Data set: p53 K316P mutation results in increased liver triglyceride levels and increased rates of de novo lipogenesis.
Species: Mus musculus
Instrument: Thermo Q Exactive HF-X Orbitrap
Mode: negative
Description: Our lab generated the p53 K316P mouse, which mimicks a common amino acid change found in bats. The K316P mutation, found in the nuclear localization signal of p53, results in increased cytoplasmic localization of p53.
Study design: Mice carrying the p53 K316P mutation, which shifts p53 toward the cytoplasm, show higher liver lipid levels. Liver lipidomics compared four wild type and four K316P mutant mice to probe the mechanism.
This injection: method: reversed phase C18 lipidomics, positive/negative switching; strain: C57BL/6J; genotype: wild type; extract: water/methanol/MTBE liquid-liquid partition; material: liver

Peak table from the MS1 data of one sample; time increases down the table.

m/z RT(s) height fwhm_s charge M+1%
580.0497 794 3.7e5 64 - -
302.2054 797 8.1e5 16 - -
1543.8915 797 7.3e5 8 1 78
291.9876 797 3.9e5 61 - -
862.6086 799 5.9e5 38 - -
1454.9775 800 6.6e5 11 - -
742.5403 800 4.6e5 47 - -
681.0359 801 6.5e5 11 - -
677.9829 803 1.0e6 53 - -
1519.9592 803 9.4e5 7 1 96
722.6685 803 7.3e5 4 - -
1553.9100 803 6.1e5 20 1 122
863.5071 803 4.2e5 10 - -
676.6634 803 3.0e5 7 - -
266.9868 803 2.7e5 11 - -
256.0253 803 2.6e5 10 - -
1563.9535 804 1.0e6 11 1 93
1605.9216 804 9.9e5 10 1 91
706.6738 804 4.3e5 5 - -
1580.9298 804 3.0e5 7 - -
1572.8972 804 2.4e5 7 1 149
485.2796 804 2.3e5 8 - -
1409.9540 805 9.9e5 8 1 70
1527.9078 805 8.1e5 10 1 86
1457.9502 805 7.3e5 7 1 95
738.6999 805 6.4e5 5 - -
1511.9345 805 5.6e5 10 - -
834.5291 805 3.6e5 24 - -
341.1094 805 3.2e5 8 - -
1595.8932 805 2.8e5 7 1 119
1623.9067 805 2.8e5 7 - -
326.1882 805 2.6e5 8 - -
671.4667 805 2.6e5 5 - -
1461.9831 807 1.1e6 7 1 93
811.5344 807 3.1e5 5 - -
859.6928 807 2.7e5 8 - -
242.1762 807 2.0e5 7 - -
736.4885 808 7.3e5 12 2 132
1527.0164 808 4.2e5 19 - -
1187.8518 808 3.3e5 5 - -
790.5413 808 2.5e5 7 - -
1521.9770 809 1.1e6 11 1 91
321.2108 809 3.3e5 43 - -
377.0862 809 2.1e5 5 - -
1419.9300 811 9.2e5 11 1 79
1529.9178 811 7.6e5 22 - -
711.4797 811 5.4e5 20 2 104
1372.9376 811 3.8e5 9 - -
1597.9038 811 3.4e5 20 - -
862.6867 812 6.6e5 5 1 47
1533.9295 812 4.9e5 9 1 85
303.0271 812 2.6e5 31 - -
1548.8989 813 9.9e5 9 1 99
1545.9041 813 3.7e5 8 - -
764.5233 813 3.1e5 38 - -
218.7162 815 7.6e5 12 - -
1608.9405 815 6.4e5 14 1 67
1799.1159 815 6.1e5 24 1 118
397.2270 815 5.1e5 26 - -
525.0176 815 2.6e5 35 - -
497.0962 816 3.7e5 89 - -
1574.9109 816 3.5e5 14 1 121
1513.9435 818 1.2e6 15 1 99
1530.9222 818 7.5e5 15 1 91
863.5292 818 5.5e5 12 - -
1582.9433 818 4.3e5 12 - -
337.2059 818 3.3e5 23 - -
223.0281 818 2.0e5 22 - -
1523.9910 819 8.2e5 7 - -
1607.9372 819 7.5e5 20 - -
1555.9265 819 6.8e5 23 1 129
1633.9505 819 3.3e5 18 1 128
1623.9136 819 2.3e5 5 - -
762.5088 820 5.5e5 61 1 56
810.5311 820 4.4e5 42 - -
1537.9370 820 4.1e5 8 1 75
885.5517 820 2.7e5 8 - -
356.9977 820 1.2e5 8 - -
1437.9816 822 1.1e6 9 1 102
1434.9508 822 2.5e5 5 - -
377.0862 822 2.3e5 8 - -
1188.8611 822 2.2e5 8 - -
1091.7552 822 2.2e5 11 - -
252.9902 822 1.4e5 8 - -
1411.9667 823 6.8e5 8 1 92
1485.9840 823 5.1e5 4 1 81
1459.9655 823 2.9e5 5 1 112
736.7207 823 2.3e5 5 - -
731.9976 823 2.2e5 7 - -
738.6995 823 2.0e5 8 - -
254.9868 823 1.4e5 7 - -
1164.3580 824 3.3e5 8 - -
803.5660 824 2.9e5 11 - -
804.5752 824 2.7e5 72 - -
256.0253 824 2.3e5 26 - -
855.5987 824 2.0e5 8 - -
487.0205 824 1.5e5 8 - -
790.5414 826 3.0e5 24 1 54
859.6932 826 1.8e5 14 - -
794.5719 826 1.7e5 50 - -
370.9944 826 1.5e5 56 - -
305.0028 826 1.4e5 67 - -
360.9907 826 1.4e5 35 - -
723.4794 827 8.1e5 12 2 92
973.7537 827 3.2e5 5 - -
750.6989 827 2.8e5 5 - -
766.7299 827 2.0e5 5 - -
461.0042 827 1.1e5 8 - -
1189.8690 828 5.1e5 7 2 120
863.5077 828 3.5e5 15 - -
699.4792 828 3.1e5 8 2 73
1164.8611 828 2.7e5 14 2 128
298.9935 828 2.2e5 46 - -
235.9261 828 1.8e5 35 - -
332.9979 828 1.7e5 82 - -
509.0050 828 1.5e5 20 - -
257.8191 828 1.5e5 8 - -
279.2331 828 1.4e5 16 - -
255.8222 828 1.4e5 8 - -
451.0390 828 1.4e5 11 - -
283.0006 828 1.4e5 41 - -
319.0003 828 1.4e5 29 - -
324.9907 828 1.3e5 7 - -
497.0051 828 1.3e5 22 - -
344.9975 828 1.3e5 41 - -
204.9890 828 1.2e5 7 - -
331.0214 828 1.1e5 7 - -
240.9897 828 1.1e5 29 - -
231.9315 830 5.3e5 12 - -
1176.8647 830 4.7e5 9 2 170
1169.7413 830 4.2e5 9 1 81
452.0371 830 1.8e5 82 - -
392.9975 830 1.7e5 44 - -
396.9913 830 1.6e5 18 - -
1519.9640 830 1.5e5 11 - -
351.0072 830 1.5e5 41 - -
379.0007 830 1.4e5 164 - -
383.0140 830 1.3e5 30 - -
415.0199 830 1.2e5 65 - -
545.0246 830 1.2e5 14 - -
1373.9508 831 4.6e5 9 1 73
751.5107 831 3.1e5 11 2 85
831.5982 831 3.0e5 16 - -
266.9867 831 2.8e5 78 - -
1551.9177 831 2.8e5 8 - -
365.0042 831 1.9e5 29 - -
1395.9297 831 1.9e5 15 - -
1665.9590 831 1.8e5 13 - -
296.9970 831 1.5e5 90 - -
463.0016 831 1.5e5 98 - -
247.0000 831 1.4e5 34 - -
257.0041 831 1.4e5 23 - -
377.0046 831 1.1e5 20 - -
367.0006 831 1.1e5 15 - -
399.0257 831 1.0e5 14 - -
1421.9485 832 1.3e6 9 1 89
1515.9576 832 1.1e6 7 1 89
1489.9484 832 8.7e5 9 1 86
1526.0073 832 6.9e5 8 1 93
862.6036 832 5.0e5 15 - -
1531.9304 832 4.6e5 7 1 86
1463.9314 832 3.2e5 4 - -
1576.9258 832 2.4e5 8 - -
519.0267 832 1.9e5 66 - -
469.0295 832 1.5e5 45 - -
851.5650 832 1.5e5 33 - -
469.0100 832 1.5e5 12 - -
387.1199 832 1.4e5 18 - -
481.0108 832 1.4e5 50 - -
1075.0757 832 1.3e5 23 - -
496.1002 832 1.2e5 31 - -
339.0069 832 1.2e5 70 - -
1541.9670 834 1.2e6 9 1 97
1567.9830 834 8.7e5 7 1 83
1558.9482 834 5.1e5 7 1 62
1465.9562 834 3.4e5 5 - -
1583.9456 834 3.3e5 7 1 86
1609.9548 834 3.3e5 7 1 91
1635.9675 834 2.7e5 5 - -
505.0113 834 1.9e5 22 - -
432.9921 834 1.4e5 38 - -
300.9915 834 1.3e5 80 - -
340.9839 834 1.3e5 19 - -
529.3060 834 1.3e5 11 - -
521.5306 834 1.3e5 19 - -
451.0195 834 1.3e5 38 - -
419.0133 834 1.2e5 23 - -
292.9842 834 1.2e5 26 - -
680.0360 834 1.1e5 12 - -
750.7359 835 4.0e5 5 - -
752.7152 835 3.3e5 5 - -
796.7417 835 3.3e5 5 1 48
831.6611 835 2.3e5 31 - -
322.9936 835 1.6e5 26 - -
569.0241 835 1.5e5 92 - -
459.0266 835 1.5e5 58 - -
477.0173 835 1.5e5 15 - -
403.0008 835 1.2e5 7 - -
290.9872 835 1.2e5 11 - -
549.0179 835 1.2e5 24 - -
